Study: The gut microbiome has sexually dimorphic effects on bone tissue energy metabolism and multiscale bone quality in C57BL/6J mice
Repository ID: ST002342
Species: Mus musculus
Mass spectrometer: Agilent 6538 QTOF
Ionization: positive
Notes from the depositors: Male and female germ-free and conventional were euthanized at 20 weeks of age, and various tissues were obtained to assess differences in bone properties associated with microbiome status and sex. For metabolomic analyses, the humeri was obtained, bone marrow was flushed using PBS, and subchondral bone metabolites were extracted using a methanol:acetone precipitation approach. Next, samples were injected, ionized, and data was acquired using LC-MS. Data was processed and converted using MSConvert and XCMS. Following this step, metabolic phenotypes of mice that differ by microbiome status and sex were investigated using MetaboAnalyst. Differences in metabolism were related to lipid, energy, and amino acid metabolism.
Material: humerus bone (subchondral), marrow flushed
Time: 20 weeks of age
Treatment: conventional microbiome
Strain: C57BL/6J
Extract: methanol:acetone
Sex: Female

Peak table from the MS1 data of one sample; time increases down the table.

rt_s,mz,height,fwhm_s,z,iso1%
379,124.202,3.4e3,14,-,-
380,853.574,7.0e3,7,-,-
380,159.073,6.3e3,25,-,-
380,113.939,5.3e3,8,-,-
380,217.103,4.0e3,15,-,-
380,909.533,3.8e3,16,-,-
380,875.554,2.5e3,5,-,-
382,548.288,5.3e3,18,-,-
382,191.038,4.0e3,14,-,-
382,570.272,3.9e3,15,-,-
382,121.086,2.7e3,14,-,-
383,122.903,4.5e3,18,-,-
383,122.141,2.0e3,7,-,-
384,132.075,2.9e3,14,-,-
384,104.954,2.7e3,15,-,-
384,110.941,2.2e3,8,-,-
386,138.150,1.8e3,8,-,-
387,113.935,5.8e3,14,-,-
387,134.093,4.1e3,16,-,-
389,623.308,3.3e3,7,-,-
389,117.957,2.3e3,11,-,-
389,139.984,2.3e3,11,-,-
390,107.965,8.1e3,41,-,-
390,128.960,5.7e3,121,-,-
390,107.947,2.8e3,8,-,-
391,113.939,5.7e3,11,-,-
391,568.289,5.6e3,7,-,-
391,230.092,4.5e3,5,-,-
393,212.140,4.1e3,23,-,-
393,112.954,3.7e3,15,-,-
395,851.634,7.0e3,5,-,-
395,418.324,6.7e3,8,2,85
395,903.566,5.0e3,5,-,-
395,907.579,3.5e3,5,-,-
398,728.565,7.8e3,5,-,-
398,707.588,6.3e3,5,-,-
399,394.261,8.1e3,7,-,-
399,729.579,6.2e3,5,-,-
401,366.137,7.1e3,5,-,-
402,793.532,7.8e3,5,-,-
402,803.487,6.8e3,7,-,-
402,265.269,5.4e3,11,-,-
404,795.463,7.3e3,7,-,-
404,579.838,6.7e3,7,-,-
404,363.772,6.0e3,5,-,-
404,124.998,5.6e3,19,-,-
405,113.935,5.6e3,15,-,-
405,141.933,4.3e3,41,-,-
406,308.102,6.3e3,7,-,-
408,278.074,6.6e3,16,-,-
408,276.094,5.9e3,7,-,-
408,116.970,2.8e3,10,-,-
410,110.005,6.1e3,61,-,-
412,566.317,7.6e3,10,-,-
412,141.953,5.4e3,25,-,-
412,131.959,2.9e3,14,-,-
413,116.951,3.5e3,7,-,-
413,167.152,2.6e3,8,-,-
414,160.947,3.5e3,10,-,-
416,303.643,8.1e3,10,-,-
417,624.289,5.4e3,5,-,-
417,148.110,3.5e3,102,-,-
419,313.029,3.3e3,7,-,-
419,122.903,3.0e3,42,-,-
420,124.994,3.3e3,8,-,-
421,237.987,7.6e3,8,-,-
421,316.021,6.0e3,8,-,-
421,113.939,5.8e3,10,-,-
421,459.241,4.8e3,5,-,-
421,140.540,4.3e3,7,-,-
421,112.987,4.3e3,10,-,-
421,134.093,3.6e3,60,-,-
423,586.304,7.5e3,5,-,-
423,478.320,5.2e3,12,-,-
423,296.050,3.5e3,8,-,-
424,116.947,3.5e3,14,-,-
425,534.387,5.2e3,5,-,-
427,468.303,6.5e3,7,-,-
428,623.864,4.5e3,5,-,-
428,117.957,2.8e3,60,-,-
428,167.152,2.5e3,69,-,-
428,426.315,2.4e3,42,-,-
429,217.103,4.5e3,63,-,-
429,162.123,3.2e3,116,-,-
431,154.129,4.7e3,18,-,-
431,124.175,2.4e3,67,-,-
432,238.992,3.3e3,15,-,-
432,124.160,3.2e3,10,-,-
432,198.121,3.2e3,16,-,-
432,236.076,3.0e3,22,-,-
432,126.997,2.4e3,45,-,-
434,175.118,6.6e3,48,-,-
435,139.117,3.8e3,52,-,-
435,146.064,3.2e3,20,-,-
435,131.959,2.9e3,37,-,-
435,116.069,2.5e3,25,-,-
435,295.188,2.3e3,90,-,-
435,222.854,2.2e3,35,-,-
436,226.152,2.6e3,11,-,-
436,134.891,2.5e3,14,-,-
438,124.163,3.2e3,37,-,-
438,305.154,2.0e3,35,-,-
439,120.968,6.9e3,48,-,-
439,232.886,3.7e3,48,-,-
439,160.947,3.1e3,108,-,-
439,123.154,2.2e3,199,-,-
439,386.757,1.5e3,10,-,-
440,648.352,8.1e3,7,2,69
440,197.891,3.7e3,15,-,-
440,116.947,3.5e3,22,-,-
442,440.235,3.2e3,5,-,-
442,221.874,2.5e3,45,-,-
442,182.958,2.0e3,27,-,-
442,124.202,1.8e3,14,-,-
443,115.960,6.7e3,121,-,-
444,256.902,3.1e3,75,-,-
444,133.964,2.8e3,59,-,-
444,262.918,1.7e3,8,-,-
444,236.830,1.5e3,18,-,-
446,129.933,1.8e3,11,-,-
447,204.884,6.9e3,67,-,-
447,124.229,2.0e3,11,-,-
447,206.885,1.9e3,20,-,-
447,124.218,1.6e3,14,-,-
449,234.880,1.6e3,8,-,-
450,231.905,6.8e3,116,-,-
450,318.871,3.2e3,72,-,-
450,288.918,2.8e3,25,-,-
450,121.086,2.7e3,56,-,-
450,152.901,2.3e3,10,-,-
450,124.276,1.6e3,12,-,-
451,141.953,7.3e3,20,-,-
451,142.974,6.1e3,113,-,-
451,139.984,2.1e3,25,-,-
451,174.874,2.0e3,14,-,-
451,150.933,1.6e3,11,-,-
453,454.572,5.7e3,7,-,-
453,670.869,4.2e3,7,-,-
453,166.133,3.3e3,20,-,-
453,172.861,2.2e3,16,-,-
453,324.886,1.8e3,18,-,-
453,124.268,1.5e3,14,-,-
454,178.884,3.3e3,23,-,-
454,198.121,1.9e3,10,-,-
454,257.242,1.8e3,25,-,-
455,143.995,7.6e3,104,-,-
455,125.984,4.7e3,90,-,-
455,139.104,3.6e3,120,-,-
458,100.932,3.4e3,12,-,-
458,111.073,2.3e3,14,-,-
458,124.191,1.7e3,16,-,-
458,124.318,1.6e3,12,-,-
461,220.860,3.6e3,20,-,-
461,111.965,2.1e3,18,-,-
461,112.898,1.6e3,15,-,-
462,162.916,7.0e3,83,-,-
462,140.915,4.8e3,78,-,-
462,292.875,3.2e3,34,-,-
462,102.937,2.9e3,95,-,-
462,101.990,2.7e3,290,-,-
462,334.841,1.8e3,23,-,-
462,102.007,1.3e3,23,-,-
463,692.378,3.6e3,7,-,-
463,282.902,2.4e3,31,-,-
463,266.874,2.1e3,5,-,-
463,126.089,1.9e3,20,-,-
465,156.074,5.9e3,60,-,-
465,469.583,3.3e3,5,-,-
465,168.111,2.1e3,14,-,-
465,130.155,1.8e3,19,-,-
466,120.964,5.8e3,30,-,-
466,100.928,4.0e3,83,-,-
466,220.932,2.2e3,87,-,-
466,335.860,1.8e3,33,-,-
466,123.027,1.6e3,12,-,-
468,130.084,4.7e3,44,-,-
468,159.965,2.1e3,37,-,-
468,162.939,2.1e3,69,-,-
469,198.125,2.1e3,15,-,-
470,109.073,6.6e3,52,-,-
470,241.125,4.8e3,46,-,-
470,150.123,4.3e3,40,-,-
470,116.947,3.3e3,71,-,-
470,109.987,3.0e3,226,-,-
470,175.915,2.1e3,18,-,-
470,815.688,1.8e3,16,-,-
472,111.940,6.6e3,50,-,-
472,113.935,4.8e3,15,-,-
472,124.253,1.5e3,15,-,-
473,197.891,3.4e3,29,-,-
473,170.087,2.9e3,59,-,-
473,124.183,1.8e3,25,-,-
474,334.847,2.0e3,49,-,-
474,109.095,1.3e3,11,-,-
476,184.883,2.4e3,29,-,-
477,111.073,2.2e3,18,-,-
477,124.222,1.6e3,12,-,-
478,245.095,1.6e3,12,-,-
480,201.883,3.5e3,127,-,-
480,292.869,2.2e3,16,-,-
